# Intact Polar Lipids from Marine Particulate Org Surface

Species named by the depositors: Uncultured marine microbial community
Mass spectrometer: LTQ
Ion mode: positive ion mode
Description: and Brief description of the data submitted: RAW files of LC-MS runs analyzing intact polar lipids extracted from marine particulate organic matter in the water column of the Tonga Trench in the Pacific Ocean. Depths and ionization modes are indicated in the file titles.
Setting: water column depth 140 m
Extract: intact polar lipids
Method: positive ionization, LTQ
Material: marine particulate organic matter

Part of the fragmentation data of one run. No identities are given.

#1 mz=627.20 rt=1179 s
610.289:11 609.213:28 608.455:4 596.273:4 595.187:12 594.231:2 583.357:2 577.187:1 568.176:4 567.152:3 556.189:41 555.164:100 554.266:14 552.275:3 551.223:6 550.215:2 523.257:3 522.129:1

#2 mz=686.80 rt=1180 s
669.322:75 668.360:100 667.419:32 653.179:15 641.373:19 627.252:22 607.343:27 603.069:15 602.063:29 459.215:18 432.095:22 431.038:66 430.034:54 428.991:45 371.047:17 342.977:25 342.002:21 340.992:28

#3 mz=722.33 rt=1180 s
705.255:10 704.421:100 703.399:41 690.665:9 686.567:10 685.346:8 678.381:12 677.230:32 663.404:8 662.201:9 661.319:9 624.425:10 560.329:18 542.371:71 541.649:14 524.367:31 469.427:13 259.023:8

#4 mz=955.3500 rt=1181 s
677.179:39 675.822:2 645.218:47 644.469:5 627.143:100 626.088:6 625.105:3 609.268:3 572.233:2 555.179:25

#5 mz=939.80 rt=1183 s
921.283:2 920.227:3 906.214:1 745.353:1 744.249:3 712.400:1 702.128:2 662.245:5 661.191:19 660.171:11 659.257:5 630.218:28 629.193:100 628.163:49 627.167:20 557.262:1 556.256:4 555.338:1

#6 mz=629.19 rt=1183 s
600.216:1 598.218:1 597.138:5 596.140:2 569.255:2 568.162:2 557.173:24 556.194:100 555.284:56 554.415:6

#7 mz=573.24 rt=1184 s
554.535:4 529.319:16 485.279:16 466.799:4 447.294:51 379.045:7 359.184:11 335.107:16 323.010:7 317.263:8 291.134:100 279.237:6 264.967:5 255.093:11 247.233:13 235.035:13 221.080:5 177.030:12

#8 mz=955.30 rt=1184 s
937.424:1 923.438:2 922.544:2 921.361:2 677.201:23 676.378:7 675.156:9 645.175:49 644.145:10 643.126:19 627.134:100 626.275:21 625.157:32 609.343:2 595.298:2 555.183:21 554.252:3 553.230:5

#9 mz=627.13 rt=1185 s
609.158:24 608.143:3 595.236:9 594.160:2 583.283:2 577.233:1 568.217:2 567.172:3 555.177:100 554.234:16 553.414:3 551.281:7 550.180:2 523.172:2 522.184:1

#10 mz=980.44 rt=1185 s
978.506:23 963.564:60 962.667:21 961.266:100 957.530:24 949.552:90 946.934:48 921.441:22 919.556:25 903.611:23 768.547:28 703.290:99 702.322:66 701.333:38 700.531:63 671.227:24 655.431:27 437.233:30

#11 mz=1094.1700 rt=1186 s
1077.410:13 1076.391:42 1075.370:100 1074.273:46 1061.356:10 1060.331:10 764.212:11 747.409:11 559.381:16 545.227:11 537.213:22 531.218:13 530.230:31 529.187:36 515.265:21 514.232:43 513.133:70 485.237:17

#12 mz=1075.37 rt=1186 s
1058.340:24 1057.350:69 1056.324:36 1047.572:53 545.319:24 537.253:18 532.170:16 531.338:28 530.281:17 529.274:72 528.173:31 527.253:100 514.332:42 513.249:17 511.231:16 503.320:28 501.208:15 499.226:28

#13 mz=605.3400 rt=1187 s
587.344:6 586.183:6 573.244:4 562.266:100 561.323:96 560.400:8 546.221:17 545.247:33 544.368:5 530.218:6 529.227:16 528.228:32 527.172:4 526.292:7 501.277:4 500.209:10 499.258:6 497.276:3

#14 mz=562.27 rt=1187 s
546.220:1 530.245:57 529.237:100 517.423:2 515.291:2 514.321:3 503.335:9 502.244:32 501.213:36 499.243:6 498.244:62 497.218:85 486.352:1 471.416:2 470.279:4 444.279:1 443.222:2

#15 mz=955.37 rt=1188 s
678.190:5 677.245:32 676.636:6 646.100:7 645.052:60 643.540:1 628.202:14 627.122:100 626.260:9 625.217:3 609.075:3 595.130:1 572.217:1 556.140:5 555.169:20 553.890:2

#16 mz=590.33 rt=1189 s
574.228:6 573.146:100 571.218:4 563.255:9 559.119:5 558.122:5 557.131:14 547.201:29 532.351:4 531.248:6 530.262:8 529.314:12 497.287:8 310.163:4 309.218:5 291.213:5 282.228:3 281.321:6

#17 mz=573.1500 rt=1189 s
559.736:5 555.291:7 529.284:25 485.213:12 447.194:31 379.305:5 335.140:34 323.113:5 317.214:6 309.109:5 291.219:100 279.167:6 265.054:11 255.129:16 247.278:14 235.093:13 192.916:8 177.132:9

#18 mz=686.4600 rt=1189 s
669.355:81 668.419:45 667.423:43 659.093:22 654.102:35 653.202:56 642.252:27 641.385:34 627.232:77 625.137:33 459.218:24 432.088:51 431.071:100 430.090:44 429.065:42 343.042:32 341.959:27 340.930:32

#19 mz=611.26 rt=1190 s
593.228:10 592.142:10 583.227:7 582.174:11 580.142:8 579.204:8 568.290:16 567.274:100 566.194:7 552.193:28 551.190:35 523.247:6 522.193:5 495.252:6 356.114:6 354.983:73 281.059:5 266.999:9

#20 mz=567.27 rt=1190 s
549.379:1 540.285:3 539.245:100 536.239:4 535.181:39 517.254:19 509.260:1 508.174:4 507.176:5 491.410:3 489.103:2 463.294:3

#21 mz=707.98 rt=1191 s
690.634:81 689.395:81 688.540:39 680.116:15 663.312:31 647.457:15 621.659:16 608.657:24 581.514:22 545.390:31 544.454:35 535.425:100 528.481:36 527.467:25 526.430:41 468.412:31 446.423:20 366.176:16

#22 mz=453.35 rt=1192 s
436.344:25 435.313:100 417.356:2 343.386:1 337.223:2 336.201:7 258.272:2 226.216:5 210.098:4 209.109:11

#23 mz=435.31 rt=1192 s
418.379:7 417.257:31 337.193:13 336.089:100 326.355:1 324.360:1 318.027:2 309.353:3 308.252:2 228.175:5 227.161:6 226.141:52 211.218:1 210.142:17 209.089:26 182.151:2

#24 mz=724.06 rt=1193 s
706.566:27 705.407:100 704.511:38 693.301:13 692.168:13 680.506:14 663.350:20 625.477:22 561.522:25 560.268:26 543.543:49 542.527:29 525.508:22 524.425:22 495.262:21 469.433:58 468.823:21 259.320:12

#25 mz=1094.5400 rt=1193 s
1077.448:18 1076.381:51 1075.363:100 1074.248:24 821.348:6 560.316:7 559.332:9 545.264:10 537.367:14 531.294:10 530.193:22 529.207:22 515.198:18 514.196:29 513.225:61 487.286:10 486.281:12 485.221:23

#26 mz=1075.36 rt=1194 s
1064.220:19 1058.421:33 1057.469:91 1056.652:41 1047.540:46 1031.385:29 545.254:44 531.325:69 530.287:55 529.273:83 528.169:61 527.176:100 515.281:21 513.353:57 501.227:44 500.263:24 499.270:69 474.084:19

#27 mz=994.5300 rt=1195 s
976.457:32 975.619:91 974.976:35 961.431:22 957.332:28 933.642:16 716.168:35 715.120:100 697.220:27 696.047:16 683.334:31 644.580:38 643.524:18 568.574:89 566.481:36 465.164:22 463.335:24 437.256:45

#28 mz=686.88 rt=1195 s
670.469:8 669.432:20 668.591:14 667.643:7 655.139:5 653.127:8 644.582:17 641.311:5 627.083:100 609.193:31 607.229:6 432.090:10 431.071:17 430.056:10 429.059:9 343.022:9 342.097:5 341.061:6

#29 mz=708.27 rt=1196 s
706.731:8 690.373:22 689.331:2 680.097:2 663.037:4 624.208:2 617.309:2 582.287:2 566.883:2 546.362:9 545.411:3 536.435:6 535.372:100 528.346:20 510.484:7 470.393:2 259.082:2 241.158:2

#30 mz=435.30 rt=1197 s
418.346:9 417.293:32 337.268:18 336.211:100 326.263:1 325.351:1 309.258:3 308.351:2 228.110:6 227.198:8 226.180:55 211.187:1 210.138:17 209.104:28 139.054:1

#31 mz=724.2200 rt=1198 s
706.416:80 705.318:100 704.458:27 693.347:29 692.250:17 691.084:33 679.239:36 664.667:22 663.131:30 645.274:18 626.395:19 625.472:21 563.391:44 548.973:18 543.528:25 495.164:28 470.271:18 469.214:55

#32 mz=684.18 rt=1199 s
667.395:96 666.642:35 665.485:21 664.549:16 653.054:21 652.068:42 651.089:100 625.197:21 624.297:44 623.158:50 584.504:19 430.151:58 429.028:64 356.000:17 355.106:19 341.945:26 341.038:51 311.282:20

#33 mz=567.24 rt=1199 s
549.296:1 540.151:1 539.277:100 536.287:1 535.244:43 517.252:19 508.225:3 507.195:6 491.285:5 489.292:2 463.324:2

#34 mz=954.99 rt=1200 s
935.420:1 677.236:3 676.224:3 675.149:19 674.126:1 645.187:3 644.108:8 643.058:54 627.192:6 626.090:15 625.103:100 593.088:1 554.303:3 553.163:14

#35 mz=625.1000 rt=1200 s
608.335:6 607.163:16 594.242:5 593.164:10 567.266:2 566.217:3 565.192:2 554.253:40 553.158:100 550.157:2 549.240:7 548.208:1 522.202:1 521.254:2

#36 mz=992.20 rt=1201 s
975.834:31 974.610:44 973.432:89 972.388:43 959.694:30 956.566:30 954.896:30 713.157:64 712.267:73 695.263:54 681.256:28 680.299:31 677.334:28 670.490:36 662.621:31 568.368:30 566.354:47 437.226:100

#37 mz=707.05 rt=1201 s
689.331:72 688.360:36 687.602:18 671.298:15 664.182:14 661.535:16 647.536:14 608.537:21 607.628:17 579.360:18 545.818:16 544.540:31 543.792:19 535.520:100 526.375:54 523.460:21 508.393:18 444.332:16

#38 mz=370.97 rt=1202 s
353.079:13 352.409:1 328.957:100 311.030:20 295.008:8 286.984:2 268.933:5 252.782:2 237.128:2 203.108:2 194.959:26 116.939:2

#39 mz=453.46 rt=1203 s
436.299:28 435.313:100 417.308:2 343.353:1 337.276:2 336.274:8 226.166:5 210.135:3 209.141:12

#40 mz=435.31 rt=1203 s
418.423:9 417.261:37 337.273:17 336.199:100 335.176:5 326.388:1 309.312:2 308.334:2 228.104:5 227.155:11 226.168:55 211.065:2 210.108:18 209.164:26 182.060:2

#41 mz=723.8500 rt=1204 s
706.513:28 705.487:100 704.561:73 693.328:31 681.005:23 679.148:23 678.347:20 663.140:22 626.571:37 581.103:20 579.228:27 563.257:40 562.633:21 549.254:22 543.609:38 542.420:31 486.398:19 469.385:35

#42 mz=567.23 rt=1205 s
549.343:2 540.338:3 539.274:100 536.247:2 535.198:37 517.246:20 508.205:2 507.263:6 491.296:4 489.322:3 463.227:3

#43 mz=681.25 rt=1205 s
664.324:41 663.449:83 662.744:32 650.232:3 644.736:3 626.788:3 622.199:8 621.284:5 620.314:3 602.320:3 589.159:8 584.589:3 583.677:3 509.459:100 508.556:34 507.467:4 311.334:4 283.260:3

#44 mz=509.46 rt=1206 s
494.520:26 371.308:8 297.367:17 280.119:7 279.307:100 269.205:42 263.070:68 262.132:15 225.015:20 211.178:10 197.085:16 192.892:11 191.090:27 178.990:8 177.183:16 169.212:13 163.071:7 152.093:25

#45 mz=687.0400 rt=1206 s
669.368:16 668.426:100 667.738:20 659.076:6 654.060:6 653.139:7 641.294:10 626.819:12 588.503:7 570.422:9 459.235:7 431.139:17 430.039:25 428.952:18 416.331:5 415.209:5 342.201:8 340.935:6

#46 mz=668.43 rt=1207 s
655.462:21 650.455:30 649.572:38 641.091:61 637.197:100 624.462:26 593.567:13 580.089:35 576.473:22 569.399:16 565.052:17 456.990:32 416.385:13 415.350:37 353.800:13 342.295:19 341.173:26 297.230:20

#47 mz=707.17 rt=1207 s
690.508:21 689.330:47 688.300:87 671.325:23 647.380:18 608.374:19 607.421:30 581.396:16 579.401:27 545.345:18 535.422:100 523.433:22 509.434:19 432.232:17 427.394:24 409.145:14 381.411:15 291.078:19

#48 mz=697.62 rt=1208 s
680.357:17 679.316:54 678.512:28 665.194:6 653.070:6 652.221:7 637.340:6 617.322:4 616.354:5 610.231:5 600.592:7 599.472:7 598.549:8 534.426:6 440.305:4 311.302:100 310.355:8 309.266:49

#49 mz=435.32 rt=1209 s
418.383:9 417.282:37 337.210:16 336.194:100 335.368:9 318.356:1 309.245:4 308.378:2 228.107:6 227.145:7 226.170:57 211.230:2 210.139:19 209.140:30 192.083:1 182.144:2

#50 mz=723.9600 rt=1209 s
706.424:27 705.381:56 704.576:64 693.212:100 686.736:22 677.144:21 665.258:19 581.230:57 563.244:64 560.416:19 549.189:53 542.506:37 531.229:24 522.227:17 505.306:19 495.315:27 486.263:24 469.330:48

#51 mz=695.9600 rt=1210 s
679.349:70 678.520:31 677.650:49 676.958:32 672.737:11 667.016:10 663.448:16 659.589:10 650.423:14 637.208:16 632.343:11 597.361:16 551.415:11 523.551:67 432.409:13 311.361:100 310.294:15 309.293:86

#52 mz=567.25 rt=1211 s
551.392:1 549.213:5 540.254:5 539.222:100 538.325:5 536.181:3 535.240:35 534.411:2 518.258:1 517.235:16 508.279:4 507.243:6 491.317:6 489.263:5 463.269:3

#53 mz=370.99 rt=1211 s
355.212:1 354.010:2 353.023:35 330.034:4 328.932:100 314.232:7 312.061:1 310.954:28 295.020:14 286.866:3 268.880:10 252.839:3 237.093:2 203.014:3 196.003:1 194.954:48 160.967:3 116.943:5

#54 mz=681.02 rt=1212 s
664.497:17 663.358:65 662.351:6 650.281:6 647.375:5 623.185:5 622.259:7 621.216:8 619.405:8 601.222:8 589.227:5 588.279:22 587.668:7 573.317:6 509.410:66 508.388:100 507.399:24 365.225:11

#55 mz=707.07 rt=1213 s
689.539:47 688.546:82 687.640:45 675.280:32 662.292:35 660.782:31 647.345:31 646.573:27 627.312:27 607.667:73 581.586:52 579.367:33 565.322:39 563.368:30 535.593:100 534.601:64 523.610:31 439.328:31

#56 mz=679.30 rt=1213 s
677.643:9 662.558:3 661.836:4 661.113:7 660.063:4 620.297:4 619.162:5 618.005:4 616.356:3 602.373:3 601.266:6 589.191:13 588.128:15 574.174:4 573.189:6 507.468:100 365.201:12 309.288:3

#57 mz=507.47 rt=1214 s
475.256:21 285.202:9 279.337:100 269.215:26 265.231:11 261.266:77 253.105:15 247.231:11 237.278:49 233.085:30 229.263:31 211.064:14 205.201:47 197.072:13 163.109:27 150.953:15 149.103:43 140.973:12

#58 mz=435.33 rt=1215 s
418.381:9 417.267:35 337.321:16 336.206:100 335.399:11 325.223:1 318.228:1 309.284:2 308.380:3 228.148:5 227.145:6 226.136:63 211.181:1 210.186:18 209.155:29 182.046:3

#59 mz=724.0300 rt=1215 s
706.185:23 705.273:66 704.412:33 693.260:79 691.348:24 663.297:20 625.453:20 624.625:26 581.039:83 579.270:21 563.149:100 560.538:20 549.257:41 535.037:24 522.282:20 505.229:30 495.355:25 469.370:57

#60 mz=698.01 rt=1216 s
681.253:17 680.326:14 679.391:44 678.429:12 671.222:15 670.534:6 653.098:6 639.230:31 638.505:10 612.258:40 607.126:7 600.483:6 599.540:6 598.581:7 583.532:9 563.190:41 311.274:100 309.309:40

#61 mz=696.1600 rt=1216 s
679.381:23 678.401:27 677.495:61 676.634:42 664.741:18 663.615:19 653.370:23 636.260:15 635.321:19 610.452:16 598.297:24 524.519:28 523.556:100 456.198:32 432.436:19 385.355:19 311.288:54 309.368:23

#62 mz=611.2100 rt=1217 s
593.256:8 592.284:6 583.213:4 582.236:8 579.254:25 568.250:7 567.188:100 552.132:4 551.191:6 524.214:3 523.218:7 522.208:6 517.222:5 495.339:7 356.057:4 355.130:55 280.947:4 267.057:5

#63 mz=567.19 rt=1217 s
551.189:2 550.254:3 549.246:4 540.231:34 539.267:100 536.193:15 535.235:36 518.302:7 517.258:17 508.150:5 507.242:8 499.126:1 492.265:4 491.210:11 490.302:1 489.204:2 464.181:1 463.257:3

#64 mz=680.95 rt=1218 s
664.235:5 663.349:4 662.429:13 661.381:11 648.983:3 647.304:3 622.181:4 620.299:7 619.228:7 601.214:7 590.344:4 589.208:5 588.174:19 573.406:4 509.422:16 508.453:100 507.432:50 365.165:20

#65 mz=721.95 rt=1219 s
704.889:21 703.504:100 702.513:80 689.161:30 685.395:20 681.652:16 664.439:43 661.475:45 580.878:18 579.379:23 549.443:24 542.552:22 528.784:21 527.292:65 509.534:15 482.375:17 469.305:28 451.058:15

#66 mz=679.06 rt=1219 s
661.191:8 660.221:4 659.446:3 651.271:2 644.355:3 643.129:4 619.221:4 618.178:3 607.490:2 589.296:4 588.184:11 579.555:2 507.379:100 495.366:2 422.505:2 365.129:21 339.227:2 296.327:3

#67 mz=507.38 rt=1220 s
475.291:27 471.276:22 463.224:9 283.302:28 279.322:100 269.186:30 261.308:78 253.138:22 237.200:14 235.277:18 229.061:19 219.242:39 191.178:45 179.149:20 177.223:48 163.017:23 151.081:17 149.164:82

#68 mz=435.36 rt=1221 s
418.373:8 417.303:31 337.175:15 336.081:100 326.367:1 318.225:1 309.271:2 308.276:2 228.170:4 227.153:7 226.149:52 211.167:2 210.096:15 209.098:29 182.173:1

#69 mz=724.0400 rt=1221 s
707.329:11 706.711:16 705.498:14 704.559:25 693.288:100 692.247:9 581.262:49 580.234:10 579.183:21 563.185:86 549.263:46 535.225:28 531.080:26 522.221:24 514.129:9 505.185:25 469.294:17 454.386:10

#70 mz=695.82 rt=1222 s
678.309:30 677.445:46 676.512:62 668.396:14 667.376:10 662.669:21 658.391:21 652.461:14 635.179:13 618.845:10 598.682:13 596.575:18 573.268:9 532.462:22 524.630:11 523.426:100 514.679:14 307.309:22

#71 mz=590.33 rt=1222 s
574.247:40 573.290:100 572.619:19 571.358:16 563.230:24 562.191:8 561.233:11 559.171:21 558.105:16 557.144:24 547.341:18 545.235:11 532.175:11 531.246:32 530.277:20 529.209:45 310.330:10 281.322:17

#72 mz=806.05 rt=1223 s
788.256:46 787.230:100 786.292:29 777.963:10 775.327:11 774.175:19 773.282:9 768.694:8 746.192:9 709.150:16 661.329:19 643.451:7 612.331:16 611.240:35 610.627:8 591.356:7 573.426:8 525.146:8

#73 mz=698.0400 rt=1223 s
681.300:29 680.529:20 679.635:27 678.851:39 671.543:10 670.931:21 664.989:23 639.151:27 612.184:25 607.622:11 600.495:12 583.721:10 563.083:33 534.291:14 486.106:10 312.374:22 311.357:100 309.236:32

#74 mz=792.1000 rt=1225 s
781.957:18 778.656:27 773.282:100 772.614:75 768.816:21 760.611:16 759.473:24 730.666:20 693.485:17 650.433:24 649.515:23 587.118:16 545.352:17 526.274:18 517.308:59 515.294:20 512.060:20 508.494:29
